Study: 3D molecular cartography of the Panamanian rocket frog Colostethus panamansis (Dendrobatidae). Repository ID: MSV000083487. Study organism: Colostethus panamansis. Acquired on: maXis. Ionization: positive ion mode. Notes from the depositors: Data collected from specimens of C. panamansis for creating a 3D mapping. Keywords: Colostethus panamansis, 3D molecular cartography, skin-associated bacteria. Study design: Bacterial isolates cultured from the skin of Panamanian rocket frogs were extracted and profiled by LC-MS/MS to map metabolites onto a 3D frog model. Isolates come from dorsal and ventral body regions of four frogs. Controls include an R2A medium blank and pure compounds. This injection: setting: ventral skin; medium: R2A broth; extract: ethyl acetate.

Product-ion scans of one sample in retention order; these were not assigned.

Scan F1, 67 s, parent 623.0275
242.925, 5 / 245.938, 4 / 289.941, 8 / 290.922, 4 / 291.939, 4
331.954, 11 / 351.960, 9 / 393.969, 21 / 413.976, 11 / 415.970, 16
455.986, 12 / 475.993, 22 / 477.990, 24 / 494.018, 4 / 540.005, 91
541.006, 10 / 558.017, 26 / 623.032, 100

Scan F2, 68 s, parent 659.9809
122.924, 65 / 158.962, 16 / 174.936, 34 / 190.912, 19 / 207.050, 23
226.950, 74 / 242.925, 100 / 248.879, 56 / 258.897, 51 / 274.871, 18
316.876, 21 / 362.926, 18 / 384.859, 25 / 412.965, 16 / 446.897, 17
537.238, 17 / 657.267, 44 / 658.279, 30

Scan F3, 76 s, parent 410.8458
114.095, 5 / 122.923, 100 / 124.922, 7 / 144.103, 2 / 156.099, 3
190.911, 10 / 198.113, 23 / 208.884, 2 / 214.110, 2 / 216.123, 94
217.128, 5 / 232.117, 7 / 234.133, 24 / 258.898, 5 / 274.876, 3
377.193, 6

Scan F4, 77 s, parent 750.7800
106.952, 6 / 122.923, 45 / 124.922, 7 / 174.938, 11 / 190.911, 28
206.885, 7 / 226.950, 8 / 242.924, 69 / 258.899, 100 / 260.897, 11
274.872, 32 / 276.873, 6 / 326.887, 10 / 378.897, 14 / 394.873, 24
410.848, 10 / 446.889, 5 / 462.863, 9

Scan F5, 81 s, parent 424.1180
122.924, 17 / 190.911, 2 / 191.077, 7 / 203.032, 2 / 206.890, 2
212.124, 3 / 214.840, 2 / 219.079, 10 / 243.100, 3 / 260.048, 2
262.068, 7 / 262.118, 3 / 273.144, 5 / 304.083, 3 / 306.086, 2
340.166, 2 / 389.108, 2 / 424.123, 100

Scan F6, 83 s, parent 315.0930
97.028, 16 / 98.095, 17 / 110.070, 25 / 110.101, 13 / 143.053, 17
174.090, 18 / 179.119, 18 / 180.894, 11 / 196.104, 15 / 225.121, 17
227.154, 11 / 246.094, 16 / 255.142, 12 / 257.118, 11 / 270.133, 13
272.111, 15 / 313.155, 17 / 315.093, 100

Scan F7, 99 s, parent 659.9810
187.071, 6 / 189.086, 100 / 190.089, 7 / 191.064, 6 / 200.102, 8
230.134, 6 / 302.133, 6 / 317.142, 9 / 479.038, 9 / 525.235, 6
587.225, 9 / 605.233, 23 / 606.239, 13 / 623.244, 22 / 624.249, 8
640.262, 7 / 641.256, 30 / 642.260, 12

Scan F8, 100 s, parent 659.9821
128.066, 7 / 189.087, 100 / 190.087, 9 / 200.102, 18 / 230.138, 14
272.132, 9 / 317.145, 10 / 507.208, 7 / 587.225, 14 / 605.238, 20
606.241, 10 / 622.248, 7 / 623.250, 28 / 624.260, 11 / 625.264, 7
640.261, 7 / 641.259, 32 / 642.271, 11

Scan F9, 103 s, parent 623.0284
125.991, 5 / 269.933, 4 / 289.943, 7 / 290.929, 4 / 331.954, 12
351.959, 7 / 393.970, 22 / 413.981, 9 / 415.973, 11 / 455.987, 16
457.984, 5 / 475.994, 25 / 477.989, 31 / 540.006, 88 / 541.008, 10
558.016, 25 / 623.031, 100

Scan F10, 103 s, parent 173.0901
98.060, 21 / 109.078, 7 / 111.042, 6 / 112.075, 15 / 115.931, 5
116.049, 4 / 116.071, 100 / 117.066, 4 / 126.093, 4 / 127.089, 16
138.955, 7 / 144.072, 6

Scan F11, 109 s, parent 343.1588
110.073, 5 / 127.087, 100 / 128.071, 3 / 128.089, 5 / 143.078, 3
155.081, 28 / 175.122, 5 / 181.096, 6 / 183.112, 6 / 189.085, 44
190.089, 5 / 225.122, 3 / 245.124, 3 / 262.152, 3 / 266.152, 3
282.146, 3 / 286.142, 7 / 290.149, 5

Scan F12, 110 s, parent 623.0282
289.942, 6 / 291.937, 4 / 331.954, 8 / 333.949, 4 / 351.963, 6
353.960, 5 / 373.960, 4 / 393.970, 15 / 413.978, 9 / 415.975, 10
455.988, 15 / 457.986, 5 / 475.994, 17 / 477.990, 29 / 540.005, 79
541.007, 10 / 558.017, 24 / 623.032, 100

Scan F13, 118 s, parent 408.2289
128.071, 27 / 129.100, 22 / 130.082, 19 / 147.113, 17 / 164.107, 18
176.097, 20 / 180.109, 17 / 181.132, 19 / 210.111, 29 / 216.121, 28
225.124, 100 / 227.136, 31 / 230.095, 19 / 273.147, 20 / 322.178, 19
324.193, 82 / 354.199, 37 / 392.160, 19

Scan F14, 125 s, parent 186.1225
98.059, 7 / 98.981, 13 / 99.054, 19 / 108.932, 6 / 112.088, 7
116.071, 52 / 125.068, 7 / 130.097, 18 / 131.127, 7 / 133.105, 5
140.056, 5 / 140.991, 5 / 142.099, 6 / 157.110, 7 / 158.093, 21
167.104, 5 / 169.062, 10 / 175.117, 100

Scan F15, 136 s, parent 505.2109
112.050, 87 / 127.086, 29 / 138.057, 19 / 155.078, 18 / 156.064, 25
174.076, 29 / 189.087, 36 / 205.096, 100 / 206.105, 18 / 233.092, 44
235.107, 82 / 253.119, 91 / 254.119, 17 / 263.101, 16 / 281.111, 16
286.141, 35 / 421.173, 62 / 451.183, 20

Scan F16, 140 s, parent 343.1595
127.087, 100 / 129.070, 7 / 130.053, 7 / 152.055, 7 / 155.082, 34
156.087, 8 / 162.020, 8 / 166.059, 13 / 180.113, 8 / 181.096, 15
189.086, 42 / 208.110, 8 / 209.091, 14 / 221.094, 7 / 241.084, 7
251.109, 9 / 286.147, 7 / 343.165, 25

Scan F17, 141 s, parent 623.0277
289.945, 5 / 291.940, 3 / 331.952, 9 / 351.960, 6 / 353.957, 5
393.970, 14 / 395.964, 5 / 413.975, 11 / 415.973, 11 / 455.987, 13
457.986, 6 / 475.994, 15 / 477.989, 33 / 478.981, 4 / 540.005, 74
541.007, 9 / 558.016, 25 / 623.031, 100

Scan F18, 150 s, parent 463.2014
138.052, 10 / 155.081, 21 / 167.080, 11 / 169.095, 11 / 187.074, 13
205.095, 100 / 233.090, 23 / 234.100, 14 / 235.110, 25 / 244.124, 25
253.117, 31 / 254.114, 10 / 263.100, 13 / 304.130, 12 / 306.142, 10
379.165, 46 / 380.159, 20 / 409.172, 19

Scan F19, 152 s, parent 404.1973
112.050, 10 / 141.065, 12 / 195.111, 44 / 197.126, 6 / 203.052, 8
205.096, 7 / 207.112, 6 / 223.109, 35 / 225.124, 44 / 226.124, 8
241.080, 7 / 254.149, 100 / 255.150, 13 / 320.162, 56 / 321.164, 11
350.169, 10 / 370.163, 6 / 404.200, 15

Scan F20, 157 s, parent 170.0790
106.068, 10 / 107.067, 5 / 111.065, 4 / 123.071, 6 / 124.077, 16
134.059, 100 / 135.064, 13 / 150.059, 7 / 152.073, 17 / 153.074, 6
154.003, 3

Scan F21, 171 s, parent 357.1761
127.035, 10 / 143.080, 12 / 149.062, 11 / 155.084, 21 / 156.076, 12
166.105, 12 / 171.078, 12 / 175.113, 12 / 187.108, 100 / 189.087, 10
191.121, 10 / 244.131, 33 / 249.141, 12 / 260.136, 12 / 264.148, 11
301.155, 11 / 330.185, 17 / 341.181, 11

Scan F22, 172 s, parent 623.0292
287.946, 5 / 289.941, 6 / 331.954, 12 / 351.959, 7 / 373.962, 5
393.969, 20 / 395.965, 4 / 413.976, 14 / 415.972, 12 / 455.988, 16
457.981, 6 / 475.992, 23 / 477.989, 36 / 478.992, 5 / 540.005, 87
541.008, 12 / 558.015, 30 / 623.030, 100

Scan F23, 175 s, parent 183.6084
95.065, 8 / 110.071, 100 / 111.070, 11 / 114.957, 7 / 115.055, 5
118.951, 4 / 130.093, 4 / 130.919, 7 / 138.067, 5 / 148.931, 5
153.953, 5 / 155.881, 4 / 156.076, 79 / 157.076, 8 / 158.091, 4
162.096, 5 / 164.078, 5 / 165.026, 5

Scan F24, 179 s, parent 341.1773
114.051, 20 / 130.047, 13 / 147.076, 48 / 160.059, 15 / 163.065, 24
169.134, 16 / 178.069, 20 / 210.076, 35 / 225.125, 13 / 226.112, 13
244.130, 100 / 256.081, 54 / 258.099, 34 / 259.097, 14 / 276.113, 23
304.103, 27 / 322.114, 23 / 341.180, 29

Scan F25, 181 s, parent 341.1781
110.073, 16 / 114.054, 20 / 130.049, 20 / 147.075, 31 / 160.057, 19
163.061, 19 / 168.066, 12 / 169.100, 12 / 178.076, 30 / 244.128, 100
255.140, 17 / 256.081, 38 / 257.154, 13 / 258.094, 13 / 276.103, 18
304.103, 23 / 322.110, 40 / 341.179, 18

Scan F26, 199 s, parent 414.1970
142.091, 10 / 147.078, 16 / 155.080, 17 / 171.077, 11 / 172.082, 11
189.087, 26 / 192.106, 9 / 211.104, 8 / 217.117, 27 / 227.104, 11
244.130, 100 / 245.130, 14 / 286.138, 13 / 301.155, 27 / 302.162, 8
314.672, 9 / 396.186, 14 / 414.202, 53

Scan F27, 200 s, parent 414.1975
127.086, 13 / 143.079, 15 / 145.062, 9 / 147.075, 14 / 155.082, 18
171.076, 26 / 173.095, 8 / 211.114, 11 / 215.111, 11 / 217.117, 17
227.100, 9 / 240.139, 9 / 244.129, 100 / 245.133, 13 / 301.150, 31
302.155, 9 / 354.170, 9 / 414.201, 32

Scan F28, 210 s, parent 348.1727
110.033, 5 / 126.088, 6 / 127.049, 6 / 128.089, 5 / 131.930, 6
135.029, 10 / 152.056, 100 / 153.038, 15 / 153.058, 11 / 155.047, 6
165.084, 6 / 173.129, 34 / 182.086, 7 / 187.100, 5 / 211.109, 5
212.111, 6 / 225.128, 7 / 246.158, 6

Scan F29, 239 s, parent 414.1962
112.087, 10 / 127.084, 9 / 136.068, 7 / 155.081, 13 / 156.083, 7
180.066, 6 / 181.100, 12 / 189.086, 100 / 190.091, 13 / 192.104, 8
211.109, 19 / 220.104, 7 / 244.124, 10 / 267.129, 7 / 286.141, 57
287.142, 11 / 341.849, 7 / 414.197, 20

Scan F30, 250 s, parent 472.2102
115.089, 5 / 129.062, 7 / 170.043, 10 / 181.100, 10 / 187.071, 8
205.084, 16 / 208.108, 6 / 209.093, 19 / 223.122, 7 / 233.098, 8
255.134, 5 / 268.144, 13 / 288.163, 5 / 308.129, 9 / 343.173, 17
344.162, 12 / 388.179, 13 / 472.213, 100

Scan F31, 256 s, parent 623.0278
289.943, 8 / 291.939, 4 / 331.953, 11 / 351.960, 7 / 353.955, 5
393.970, 20 / 395.968, 4 / 413.978, 15 / 415.971, 13 / 455.988, 19
457.984, 6 / 475.994, 24 / 477.990, 36 / 478.988, 5 / 540.006, 93
541.008, 11 / 558.017, 32 / 623.032, 100

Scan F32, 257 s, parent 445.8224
113.035, 12 / 152.056, 28 / 160.081, 8 / 166.053, 7 / 173.130, 15
194.121, 8 / 249.047, 10 / 249.869, 29 / 250.111, 8 / 267.885, 47
268.896, 10 / 270.928, 15 / 271.161, 7 / 285.892, 100 / 286.899, 10
347.860, 8 / 365.863, 20 / 372.207, 7

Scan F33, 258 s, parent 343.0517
96.006, 5 / 97.027, 7 / 113.034, 100 / 123.041, 4 / 133.051, 4
136.076, 8 / 147.043, 4 / 148.073, 20 / 152.059, 9 / 161.068, 14
165.053, 10 / 169.058, 8 / 194.078, 10 / 214.081, 6 / 262.106, 10
280.119, 22 / 308.113, 13 / 326.129, 17

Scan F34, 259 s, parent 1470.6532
196.962, 67 / 245.075, 8 / 294.936, 70 / 301.147, 4 / 387.198, 4
392.913, 100 / 441.040, 3 / 490.889, 77 / 491.071, 4 / 492.896, 4
588.875, 56 / 686.750, 3 / 686.853, 24 / 784.814, 21 / 882.801, 6
980.759, 6 / 1078.755, 4 / 1176.747, 5

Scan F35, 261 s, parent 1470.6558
98.985, 7 / 196.961, 88 / 213.990, 4 / 245.071, 7 / 294.939, 89
343.050, 3 / 392.913, 100 / 394.925, 5 / 490.890, 69 / 588.871, 64
631.594, 3 / 686.846, 28 / 747.898, 3 / 784.824, 12 / 786.815, 3
882.810, 10 / 980.765, 7 / 1078.763, 5

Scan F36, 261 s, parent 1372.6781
196.961, 60 / 245.083, 3 / 294.939, 100 / 295.937, 3 / 296.947, 5
343.058, 4 / 392.917, 94 / 394.910, 8 / 414.910, 3 / 490.892, 79
588.870, 51 / 660.467, 4 / 686.849, 18 / 687.865, 3 / 784.817, 10
871.206, 3 / 945.750, 3 / 1011.494, 3

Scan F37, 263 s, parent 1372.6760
98.981, 3 / 196.960, 55 / 294.938, 73 / 392.914, 100 / 393.976, 3
394.925, 3 / 414.886, 2 / 439.163, 2 / 490.488, 2 / 490.892, 67
588.870, 38 / 590.879, 2 / 686.853, 21 / 687.868, 3 / 688.870, 3
784.820, 11 / 882.800, 8 / 980.784, 3

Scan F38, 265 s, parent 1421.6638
98.987, 12 / 116.013, 7 / 196.961, 100 / 198.958, 7 / 294.938, 82
392.912, 87 / 393.925, 6 / 441.020, 10 / 490.893, 69 / 538.986, 5
588.818, 5 / 588.872, 62 / 640.216, 6 / 686.850, 28 / 784.819, 33
882.805, 10 / 980.794, 15 / 1078.736, 12

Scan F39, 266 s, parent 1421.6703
98.983, 15 / 187.002, 5 / 196.961, 100 / 279.049, 5 / 294.939, 81
343.054, 5 / 392.911, 74 / 394.914, 7 / 441.026, 5 / 490.893, 54
588.866, 46 / 636.975, 5 / 686.853, 22 / 784.828, 17 / 830.682, 5
882.781, 10 / 882.805, 12 / 980.780, 13

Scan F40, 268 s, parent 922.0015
196.971, 3 / 332.883, 13 / 350.895, 11 / 351.180, 3 / 375.237, 4
380.188, 4 / 382.695, 4 / 384.703, 3 / 385.676, 4 / 430.858, 27
431.674, 4 / 436.839, 3 / 479.287, 4 / 518.732, 3 / 528.831, 9
577.293, 4 / 622.324, 4 / 922.012, 100

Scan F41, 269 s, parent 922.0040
136.943, 12 / 234.919, 15 / 330.666, 16 / 332.889, 21 / 350.890, 31
369.183, 26 / 370.176, 12 / 430.863, 100 / 435.721, 13 / 435.904, 11
448.867, 26 / 522.272, 11 / 528.845, 20 / 530.757, 11 / 535.275, 12
626.279, 22 / 789.979, 19 / 813.702, 12

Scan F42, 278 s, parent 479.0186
130.081, 6 / 139.094, 8 / 156.076, 7 / 169.092, 6 / 170.018, 6
185.092, 100 / 186.095, 11 / 187.002, 6 / 187.103, 11 / 227.112, 8
244.136, 6 / 283.068, 15 / 345.278, 6 / 382.180, 6 / 395.238, 8
443.245, 6 / 445.205, 6 / 447.222, 6

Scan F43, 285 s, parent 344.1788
135.025, 17 / 144.081, 13 / 147.044, 12 / 148.062, 23 / 152.057, 100
153.056, 9 / 161.067, 9 / 169.134, 46 / 170.135, 20 / 187.109, 13
194.081, 23 / 211.142, 8 / 214.080, 8 / 242.201, 8 / 247.134, 17
280.113, 16 / 308.107, 13 / 326.119, 10

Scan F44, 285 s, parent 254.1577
95.086, 4 / 97.071, 3 / 98.056, 6 / 123.083, 7 / 125.068, 14
167.117, 31 / 172.948, 4 / 176.113, 5 / 176.963, 8 / 192.106, 3
194.128, 37 / 195.111, 100 / 196.115, 23 / 212.133, 4 / 220.105, 3
237.134, 8 / 238.924, 5 / 254.159, 38

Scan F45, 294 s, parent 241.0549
98.060, 29 / 99.047, 7 / 123.083, 7 / 129.100, 7 / 131.949, 6
143.031, 5 / 143.081, 100 / 144.044, 6 / 145.058, 6 / 147.107, 6
151.091, 5 / 156.105, 6 / 166.099, 14 / 190.965, 7 / 193.110, 6
194.123, 6 / 196.104, 6 / 212.106, 20

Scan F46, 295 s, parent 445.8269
101.069, 8 / 110.043, 7 / 152.056, 100 / 153.051, 7 / 196.023, 6
234.903, 7 / 249.873, 20 / 252.916, 8 / 267.882, 20 / 268.896, 12
270.929, 16 / 285.893, 34 / 286.151, 7 / 287.133, 7 / 288.895, 7
297.034, 6 / 346.055, 7 / 365.865, 12

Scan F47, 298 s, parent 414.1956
120.965, 71 / 127.084, 25 / 141.100, 22 / 143.081, 31 / 155.080, 33
169.095, 25 / 171.076, 58 / 189.082, 19 / 226.116, 17 / 244.132, 100
245.131, 17 / 256.942, 16 / 268.133, 17 / 301.149, 19 / 302.148, 16
311.174, 31 / 339.164, 19 / 414.196, 16

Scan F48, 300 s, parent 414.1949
120.966, 60 / 127.087, 50 / 141.103, 24 / 143.083, 38 / 155.078, 58
156.085, 23 / 169.096, 31 / 170.097, 21 / 171.075, 93 / 189.084, 27
218.939, 23 / 226.121, 33 / 244.130, 100 / 245.127, 38 / 268.129, 43
301.151, 39 / 339.163, 39 / 414.194, 57

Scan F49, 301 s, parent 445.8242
135.029, 10 / 152.056, 100 / 167.064, 10 / 170.079, 10 / 171.079, 17
173.129, 15 / 186.130, 11 / 194.067, 28 / 210.118, 16 / 216.904, 13
249.873, 36 / 267.879, 39 / 285.891, 55 / 296.095, 14 / 314.119, 17
319.684, 10 / 347.848, 10 / 365.857, 15

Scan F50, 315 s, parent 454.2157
136.077, 29 / 189.085, 8 / 245.126, 100 / 246.130, 16 / 247.145, 11
273.122, 53 / 275.140, 38 / 276.142, 12 / 292.167, 12 / 370.175, 89
371.183, 24 / 372.197, 9 / 382.180, 11 / 400.181, 19 / 401.190, 13
418.203, 12 / 436.211, 10 / 454.221, 11

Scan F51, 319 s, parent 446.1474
144.061, 9 / 152.056, 100 / 155.083, 13 / 173.126, 11 / 176.058, 36
187.100, 11 / 194.066, 15 / 246.132, 12 / 248.081, 13 / 265.082, 15
265.128, 19 / 278.085, 16 / 286.911, 10 / 295.117, 15 / 306.096, 11
314.105, 41 / 363.097, 10 / 372.121, 10

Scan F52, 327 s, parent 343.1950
98.863, 6 / 127.083, 10 / 135.031, 9 / 147.073, 7 / 148.078, 6
149.046, 8 / 152.057, 100 / 169.133, 14 / 179.040, 7 / 187.096, 6
197.129, 9 / 234.734, 8 / 244.135, 14 / 249.143, 6 / 280.122, 13
284.125, 8 / 290.167, 9 / 325.043, 13

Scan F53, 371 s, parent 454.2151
107.050, 9 / 115.084, 7 / 129.061, 8 / 136.061, 100 / 137.068, 11
169.096, 15 / 189.090, 7 / 245.129, 25 / 268.109, 39 / 273.119, 13
275.134, 18 / 286.137, 16 / 304.161, 20 / 308.200, 8 / 369.181, 7
370.178, 34 / 372.208, 7 / 454.212, 10

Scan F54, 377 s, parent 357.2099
97.085, 7 / 127.082, 7 / 129.101, 10 / 130.049, 32 / 130.088, 8
131.053, 7 / 147.077, 55 / 148.077, 9 / 181.097, 13 / 183.117, 16
183.149, 100 / 184.148, 9 / 185.137, 6 / 201.118, 7 / 221.081, 7
225.125, 7 / 260.160, 36 / 261.159, 9

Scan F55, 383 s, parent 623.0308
125.990, 4 / 289.945, 6 / 291.936, 5 / 331.953, 9 / 351.960, 8
353.960, 5 / 393.972, 17 / 413.976, 14 / 415.972, 12 / 455.988, 19
457.983, 5 / 475.994, 21 / 477.990, 33 / 478.991, 4 / 540.006, 86
541.009, 11 / 558.019, 29 / 623.033, 100

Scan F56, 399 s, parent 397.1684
101.084, 8 / 110.070, 21 / 132.067, 16 / 141.063, 7 / 167.075, 7
178.130, 7 / 192.028, 6 / 193.097, 7 / 195.116, 8 / 197.091, 31
225.087, 100 / 226.088, 20 / 243.094, 49 / 293.129, 6 / 306.162, 7
320.169, 8 / 365.166, 7 / 380.192, 8

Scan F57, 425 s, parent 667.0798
111.058, 4 / 147.113, 4 / 155.079, 4 / 195.121, 4 / 286.110, 4
294.104, 4 / 373.204, 5 / 395.667, 4 / 449.164, 4 / 495.235, 4
496.855, 4 / 530.219, 4 / 531.743, 4 / 539.996, 11 / 598.301, 5
621.953, 5 / 622.029, 100 / 623.033, 16

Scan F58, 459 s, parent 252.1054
98.055, 6 / 117.055, 6 / 130.083, 6 / 132.104, 10 / 136.061, 35
137.065, 8 / 148.077, 7 / 161.025, 6 / 166.138, 6 / 167.121, 11
178.109, 7 / 190.073, 9 / 195.110, 100 / 196.106, 9 / 198.113, 6
206.187, 7 / 207.139, 6 / 250.134, 10

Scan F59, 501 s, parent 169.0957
96.079, 34 / 98.058, 20 / 99.063, 7 / 104.059, 5 / 110.071, 5
113.104, 5 / 114.089, 6 / 124.067, 7 / 125.108, 6 / 141.103, 24
142.106, 5 / 152.075, 4 / 153.069, 14 / 154.073, 5 / 155.072, 6
167.065, 5 / 167.080, 7 / 169.094, 100

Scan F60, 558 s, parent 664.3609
136.063, 4 / 147.074, 12 / 169.132, 13 / 197.128, 3 / 212.102, 10
227.104, 6 / 229.155, 23 / 239.136, 3 / 244.130, 100 / 245.135, 8
246.134, 4 / 322.176, 10 / 326.209, 12 / 339.167, 2 / 348.063, 3
393.250, 4 / 440.248, 10 / 622.029, 3

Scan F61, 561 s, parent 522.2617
114.090, 18 / 128.106, 100 / 129.109, 17 / 136.065, 23 / 185.163, 42
198.112, 49 / 199.181, 23 / 211.144, 24 / 212.125, 19 / 213.160, 18
227.175, 99 / 230.137, 42 / 247.130, 58 / 248.146, 25 / 255.170, 52
311.196, 29 / 348.066, 20 / 438.218, 13

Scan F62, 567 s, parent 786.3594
169.097, 4 / 185.093, 4 / 213.086, 63 / 214.090, 6 / 229.154, 100
230.157, 15 / 256.127, 4 / 275.104, 3 / 284.123, 32 / 285.128, 5
300.191, 7 / 487.182, 31 / 488.181, 7 / 512.272, 13 / 513.272, 4
530.228, 5 / 558.222, 15 / 559.228, 3

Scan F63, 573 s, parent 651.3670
183.148, 19 / 197.129, 5 / 211.145, 16 / 233.150, 6 / 280.200, 26
308.196, 12 / 309.196, 5 / 312.193, 7 / 322.177, 19 / 326.207, 6
330.201, 21 / 392.211, 5 / 409.252, 6 / 410.245, 5 / 419.232, 6
427.255, 100 / 428.261, 27 / 649.290, 8

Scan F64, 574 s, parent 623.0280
289.942, 5 / 311.945, 4 / 331.953, 11 / 351.961, 9 / 353.959, 5
373.961, 5 / 393.970, 14 / 413.977, 14 / 415.971, 15 / 455.987, 20
457.989, 6 / 475.992, 20 / 477.990, 34 / 478.983, 5 / 540.005, 94
541.010, 13 / 558.015, 30 / 623.031, 100

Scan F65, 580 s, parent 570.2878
97.030, 4 / 98.060, 2 / 126.053, 4 / 136.061, 27 / 147.072, 2
166.083, 2 / 183.112, 7 / 195.114, 5 / 197.128, 2 / 211.107, 3
225.126, 6 / 227.066, 2 / 230.115, 3 / 263.138, 100 / 264.142, 14
308.163, 4 / 360.190, 93 / 361.195, 16

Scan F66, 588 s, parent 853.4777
183.148, 100 / 211.143, 28 / 231.166, 26 / 266.112, 32 / 324.232, 21
385.187, 79 / 386.188, 24 / 413.182, 84 / 414.180, 16 / 441.306, 53
482.238, 14 / 510.233, 37 / 511.234, 13 / 595.321, 71 / 596.332, 12
623.323, 62 / 624.317, 21 / 736.397, 20

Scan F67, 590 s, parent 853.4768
183.149, 100 / 184.154, 13 / 211.139, 35 / 229.152, 15 / 266.115, 25
324.227, 20 / 385.187, 96 / 413.185, 98 / 414.186, 33 / 441.307, 31
442.311, 17 / 510.236, 29 / 511.241, 18 / 595.323, 48 / 623.315, 49
624.326, 26 / 736.402, 19 / 737.398, 18

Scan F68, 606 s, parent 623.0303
269.940, 4 / 289.945, 8 / 331.955, 12 / 351.961, 9 / 353.955, 4
393.970, 23 / 395.969, 4 / 413.973, 12 / 415.970, 12 / 455.990, 17
457.982, 5 / 475.995, 24 / 477.989, 28 / 540.006, 93 / 541.007, 11
558.016, 27 / 559.021, 5 / 623.032, 100

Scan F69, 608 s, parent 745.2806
120.081, 43 / 136.064, 14 / 155.072, 13 / 235.104, 29 / 245.092, 59
246.102, 14 / 273.088, 15 / 283.142, 13 / 302.112, 39 / 303.121, 15
329.151, 22 / 369.226, 14 / 396.167, 14 / 411.148, 13 / 417.136, 100
418.141, 20 / 536.210, 19 / 564.204, 13

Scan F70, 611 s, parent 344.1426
114.090, 9 / 130.066, 11 / 136.106, 10 / 141.102, 100 / 150.056, 9
152.053, 21 / 155.122, 11 / 169.096, 9 / 185.083, 12 / 186.071, 19
188.069, 15 / 196.097, 9 / 211.111, 40 / 229.116, 9 / 232.140, 9
240.187, 9 / 240.234, 49 / 264.032, 9

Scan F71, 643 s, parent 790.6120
120.080, 15 / 121.098, 14 / 135.117, 15 / 150.055, 100 / 190.083, 16
217.199, 11 / 244.132, 12 / 286.186, 17 / 342.242, 11 / 354.244, 17
394.266, 15 / 477.448, 13 / 548.464, 12 / 664.533, 19 / 682.555, 36
683.529, 17 / 683.567, 14 / 684.558, 11

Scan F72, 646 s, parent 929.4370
161.086, 9 / 164.012, 11 / 359.173, 9 / 364.092, 11 / 412.098, 38
440.094, 12 / 485.116, 9 / 503.135, 37 / 542.217, 9 / 640.271, 9
652.310, 47 / 653.309, 22 / 675.218, 11 / 739.340, 22 / 740.354, 12
926.532, 9 / 927.440, 15 / 929.441, 100

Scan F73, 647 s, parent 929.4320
323.078, 10 / 410.100, 10 / 412.103, 22 / 437.202, 12 / 441.158, 10
457.116, 13 / 485.125, 18 / 503.132, 67 / 504.128, 15 / 549.470, 12
555.267, 9 / 624.312, 20 / 652.320, 50 / 653.321, 16 / 739.344, 26
912.429, 9 / 926.529, 16 / 929.442, 100

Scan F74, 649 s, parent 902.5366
128.068, 15 / 131.079, 13 / 145.096, 18 / 191.102, 24 / 260.118, 13
278.135, 47 / 298.270, 11 / 393.312, 69 / 394.315, 11 / 411.324, 38
412.340, 16 / 432.212, 30 / 450.220, 100 / 451.221, 21 / 453.330, 71
454.332, 19 / 495.340, 12 / 902.530, 36
